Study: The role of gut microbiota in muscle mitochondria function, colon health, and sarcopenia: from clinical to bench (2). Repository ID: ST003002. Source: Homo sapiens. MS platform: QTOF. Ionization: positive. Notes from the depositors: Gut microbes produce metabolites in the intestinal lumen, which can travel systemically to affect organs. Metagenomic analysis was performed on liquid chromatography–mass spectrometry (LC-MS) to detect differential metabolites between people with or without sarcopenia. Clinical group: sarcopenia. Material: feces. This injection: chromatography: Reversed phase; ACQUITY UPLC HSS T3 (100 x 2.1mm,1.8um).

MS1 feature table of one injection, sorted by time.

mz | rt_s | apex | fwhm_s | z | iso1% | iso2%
323.2 | 221 | 7.2e2 | 3 | - | - | -
648.4 | 221 | 4.5e2 | 2 | - | - | -
211.1 | 222 | 1.4e3 | 3 | - | - | -
669.3 | 222 | 8.0e2 | 6 | 1 | 30 | -
251.1 | 222 | 6.0e2 | 8 | - | - | -
510.3 | 222 | 3.9e2 | 3 | - | - | -
548.3 | 222 | 3.1e2 | 2 | - | - | -
95.1 | 222 | 1.6e3 | 7 | - | - | -
265.1 | 222 | 1.2e3 | 8 | - | - | -
801.3 | 222 | 4.6e2 | 4 | - | - | -
165.1 | 222 | 3.6e2 | 8 | - | - | -
83.1 | 222 | 3.3e2 | 3 | - | - | -
110.1 | 223 | 1.3e3 | 2 | - | - | -
325.2 | 223 | 9.4e2 | 6 | - | - | -
126.1 | 223 | 9.0e2 | 3 | - | - | -
81.1 | 223 | 5.3e2 | 4 | - | - | -
157.1 | 223 | 3.6e2 | 4 | - | - | -
468.2 | 224 | 1.6e3 | 4 | 1 | 28 | -
629.3 | 224 | 1.1e3 | 2 | - | - | -
508.4 | 224 | 4.4e2 | 3 | - | - | -
845.4 | 224 | 4.1e2 | 6 | - | - | -
713.3 | 224 | 2.9e2 | 8 | - | - | -
177.9 | 224 | 2.8e2 | 3 | - | - | -
464.3 | 225 | 1.8e3 | 4 | 1 | 23 | -
253.1 | 225 | 1.5e3 | 5 | - | - | -
269.1 | 225 | 3.1e2 | 6 | - | - | -
599.0 | 225 | 1.3e3 | 5 | 1 | 26 | -
240.2 | 225 | 1.2e3 | 8 | - | - | -
597.0 | 225 | 1.0e3 | 6 | - | - | -
601.0 | 225 | 5.4e2 | 8 | - | - | -
253.1 | 225 | 3.6e2 | 4 | - | - | -
159.1 | 225 | 3.0e2 | 5 | - | - | -
109.1 | 225 | 2.9e2 | 2 | - | - | -
136.9 | 225 | 2.9e2 | 2 | - | - | -
123.1 | 225 | 2.6e2 | 4 | - | - | -
251.2 | 226 | 1.2e3 | 3 | - | - | -
160.0 | 226 | 3.7e2 | 23 | - | - | -
151.1 | 226 | 3.4e2 | 5 | - | - | -
625.3 | 227 | 8.4e2 | 3 | - | - | -
692.4 | 227 | 4.0e2 | 2 | - | - | -
355.2 | 227 | 3.9e2 | 3 | - | - | -
257.0 | 227 | 1.8e3 | 132 | - | - | -
361.2 | 227 | 7.2e2 | 2 | - | - | -
323.2 | 227 | 3.4e2 | 9 | - | - | -
100.1 | 227 | 3.2e2 | 4 | - | - | -
377.2 | 227 | 3.1e2 | 2 | - | - | -
158.0 | 227 | 2.8e2 | 7 | - | - | -
141.1 | 227 | 2.6e2 | 2 | - | - | -
315.6 | 228 | 1.0e3 | 3 | - | - | -
372.2 | 228 | 4.1e2 | 2 | - | - | -
308.6 | 228 | 1.4e3 | 4 | - | - | -
249.1 | 228 | 7.4e2 | 5 | - | - | -
309.1 | 229 | 5.5e2 | 3 | - | - | -
585.3 | 229 | 6.2e2 | 4 | - | - | -
673.3 | 229 | 6.1e2 | 2 | - | - | -
241.1 | 229 | 4.1e2 | 8 | - | - | -
173.0 | 229 | 3.4e2 | 16 | - | - | -
177.9 | 230 | 3.2e2 | 5 | - | - | -
197.1 | 231 | 4.8e2 | 16 | - | - | -
93.1 | 231 | 2.9e2 | 3 | - | - | -
297.2 | 231 | 2.4e2 | 3 | - | - | -
70.0 | 231 | 2.2e2 | 4 | - | - | -
509.3 | 231 | 9.4e2 | 3 | - | - | -
204.1 | 231 | 4.6e2 | 2 | - | - | -
230.1 | 231 | 4.4e2 | 27 | - | - | -
127.1 | 231 | 3.7e2 | 10 | - | - | -
258.2 | 232 | 6.5e2 | 6 | - | - | -
81.1 | 232 | 5.3e2 | 10 | - | - | -
291.1 | 232 | 6.0e2 | 3 | - | - | -
167.1 | 233 | 7.8e2 | 2 | - | - | -
241.1 | 233 | 5.8e2 | 5 | - | - | -
307.0 | 233 | 4.9e2 | 3 | - | - | -
283.1 | 233 | 3.2e2 | 6 | - | - | -
86.5 | 233 | 8.5e2 | 3 | - | - | -
258.6 | 233 | 7.1e2 | 4 | - | - | -
268.2 | 233 | 5.6e2 | 4 | - | - | -
107.0 | 233 | 5.1e2 | 6 | - | - | -
269.1 | 233 | 5.0e2 | 5 | - | - | -
236.6 | 233 | 3.8e2 | 4 | - | - | -
125.1 | 233 | 3.2e2 | 10 | - | - | -
639.3 | 234 | 6.3e2 | 4 | - | - | -
341.2 | 234 | 3.4e2 | 2 | - | - | -
109.1 | 234 | 3.0e2 | 4 | - | - | -
307.2 | 234 | 4.1e2 | 3 | - | - | -
100.1 | 234 | 3.1e2 | 7 | - | - | -
701.4 | 235 | 1.1e3 | 3 | - | - | -
430.2 | 235 | 8.6e2 | 8 | - | - | -
125.1 | 235 | 4.3e2 | 4 | - | - | -
97.1 | 235 | 4.1e2 | 5 | - | - | -
155.1 | 235 | 4.3e2 | 13 | - | - | -
321.2 | 235 | 3.4e2 | 12 | - | - | -
255.2 | 236 | 3.2e2 | 8 | - | - | -
267.2 | 236 | 2.9e2 | 5 | - | - | -
229.2 | 236 | 1.2e3 | 3 | - | - | -
361.2 | 236 | 1.0e3 | 5 | - | - | -
304.2 | 236 | 5.0e2 | 3 | - | - | -
196.1 | 237 | 9.4e2 | 4 | - | - | -
221.1 | 237 | 7.4e2 | 27 | - | - | -
251.2 | 237 | 6.3e2 | 2 | - | - | -
250.2 | 237 | 5.7e2 | 4 | - | - | -
265.1 | 237 | 3.7e2 | 20 | - | - | -
815.3 | 237 | 3.6e2 | 8 | - | - | -
370.1 | 237 | 3.5e2 | 3 | - | - | -
572.3 | 237 | 3.4e2 | 2 | - | - | -
199.1 | 237 | 3.4e2 | 9 | - | - | -
163.1 | 237 | 2.8e2 | 3 | - | - | -
262.2 | 237 | 1.3e3 | 3 | - | - | -
183.1 | 237 | 6.9e2 | 18 | - | - | -
180.1 | 237 | 5.2e2 | 5 | - | - | -
183.1 | 237 | 4.4e2 | 13 | - | - | -
137.0 | 237 | 2.8e2 | 6 | - | - | -
335.1 | 237 | 2.5e2 | 5 | - | - | -
235.2 | 238 | 1.1e3 | 10 | - | - | -
181.1 | 238 | 9.1e2 | 30 | - | - | -
223.1 | 238 | 9.1e2 | 22 | - | - | -
581.2 | 238 | 6.8e2 | 2 | - | - | -
165.1 | 238 | 4.1e2 | 10 | - | - | -
109.1 | 238 | 3.8e2 | 24 | - | - | -
107.1 | 238 | 3.4e2 | 7 | - | - | -
474.2 | 238 | 3.2e2 | 2 | - | - | -
305.2 | 238 | 3.0e2 | 2 | - | - | -
311.1 | 238 | 2.7e2 | 4 | - | - | -
323.2 | 238 | 4.3e2 | 4 | - | - | -
683.3 | 238 | 4.3e2 | 18 | - | - | -
212.1 | 238 | 4.0e2 | 9 | - | - | -
125.1 | 238 | 4.0e2 | 3 | - | - | -
94.0 | 238 | 3.7e2 | 9 | - | - | -
195.1 | 238 | 2.8e2 | 9 | - | - | -
167.1 | 239 | 8.5e2 | 3 | - | - | -
281.2 | 239 | 6.5e2 | 10 | - | - | -
204.1 | 239 | 5.3e2 | 2 | - | - | -
205.1 | 239 | 4.1e2 | 15 | - | - | -
93.1 | 239 | 3.3e2 | 5 | - | - | -
259.2 | 239 | 2.7e2 | 2 | - | - | -
71.0 | 239 | 2.5e2 | 3 | - | - | -
745.4 | 239 | 5.9e2 | 2 | - | - | -
379.2 | 239 | 4.7e2 | 2 | - | - | -
381.7 | 239 | 3.7e2 | 2 | - | - | -
199.1 | 239 | 3.5e2 | 4 | - | - | -
182.1 | 240 | 2.0e3 | 9 | - | - | -
435.2 | 240 | 9.6e2 | 3 | - | - | -
111.0 | 240 | 2.8e2 | 4 | - | - | -
258.2 | 240 | 1.7e3 | 7 | - | - | -
164.1 | 240 | 1.4e3 | 3 | - | - | -
202.0 | 240 | 1.1e3 | 3 | - | - | -
226.1 | 240 | 8.8e2 | 4 | - | - | -
307.1 | 240 | 7.9e2 | 6 | - | - | -
295.2 | 240 | 7.4e2 | 34 | - | - | -
280.2 | 240 | 6.8e2 | 9 | - | - | -
126.1 | 240 | 6.4e2 | 7 | - | - | -
113.1 | 240 | 6.1e2 | 24 | - | - | -
293.1 | 240 | 6.1e2 | 34 | - | - | -
859.4 | 240 | 5.9e2 | 12 | - | - | -
363.1 | 240 | 5.8e2 | 8 | - | - | -
297.2 | 240 | 5.6e2 | 11 | - | - | -
323.2 | 240 | 4.3e2 | 7 | - | - | -
377.2 | 240 | 3.6e2 | 15 | - | - | -
85.1 | 240 | 3.6e2 | 7 | - | - | -
278.0 | 240 | 3.5e2 | 2 | - | - | -
903.4 | 240 | 3.1e2 | 9 | - | - | -
198.1 | 241 | 9.6e2 | 3 | - | - | -
281.1 | 241 | 6.3e2 | 26 | - | - | -
253.1 | 241 | 6.2e2 | 10 | - | - | -
210.1 | 241 | 5.4e2 | 11 | - | - | -
329.1 | 241 | 4.9e2 | 2 | - | - | -
540.3 | 241 | 3.3e2 | 3 | - | - | -
151.1 | 241 | 2.5e2 | 3 | - | - | -
437.2 | 241 | 1.3e3 | 3 | 1 | 27 | -
158.1 | 241 | 1.2e3 | 3 | - | - | -
197.1 | 241 | 6.5e2 | 17 | - | - | -
321.2 | 241 | 6.4e2 | 6 | - | - | -
288.2 | 241 | 4.3e2 | 4 | - | - | -
196.1 | 241 | 4.0e2 | 13 | - | - | -
265.1 | 241 | 3.4e2 | 3 | - | - | -
273.2 | 242 | 8.0e2 | 5 | - | - | -
179.1 | 242 | 4.8e2 | 41 | - | - | -
309.1 | 242 | 2.7e2 | 5 | - | - | -
193.1 | 242 | 7.2e2 | 3 | - | - | -
289.1 | 242 | 3.9e2 | 2 | - | - | -
154.1 | 243 | 1.3e3 | 3 | - | - | -
249.6 | 243 | 6.9e2 | 3 | - | - | -
135.1 | 243 | 5.4e2 | 5 | - | - | -
144.1 | 243 | 3.4e2 | 2 | - | - | -
283.2 | 243 | 3.3e2 | 11 | - | - | -
165.1 | 243 | 3.1e2 | 7 | - | - | -
508.3 | 243 | 3.1e2 | 4 | - | - | -
784.5 | 244 | 9.5e2 | 2 | 1 | 40 | -
401.3 | 244 | 7.7e2 | 2 | - | - | -
292.1 | 244 | 4.6e2 | 2 | - | - | -
195.1 | 244 | 3.3e2 | 7 | - | - | -
285.1 | 244 | 2.9e2 | 3 | - | - | -
222.1 | 244 | 1.2e3 | 3 | - | - | -
244.0 | 244 | 6.7e2 | 3 | - | - | -
275.1 | 244 | 5.4e2 | 4 | - | - | -
263.1 | 244 | 5.4e2 | 42 | - | - | -
206.1 | 244 | 5.3e2 | 3 | - | - | -
307.2 | 244 | 5.3e2 | 4 | - | - | -
333.1 | 244 | 5.1e2 | 2 | - | - | -
451.3 | 244 | 4.8e2 | 2 | - | - | -
79.1 | 244 | 3.7e2 | 26 | - | - | -
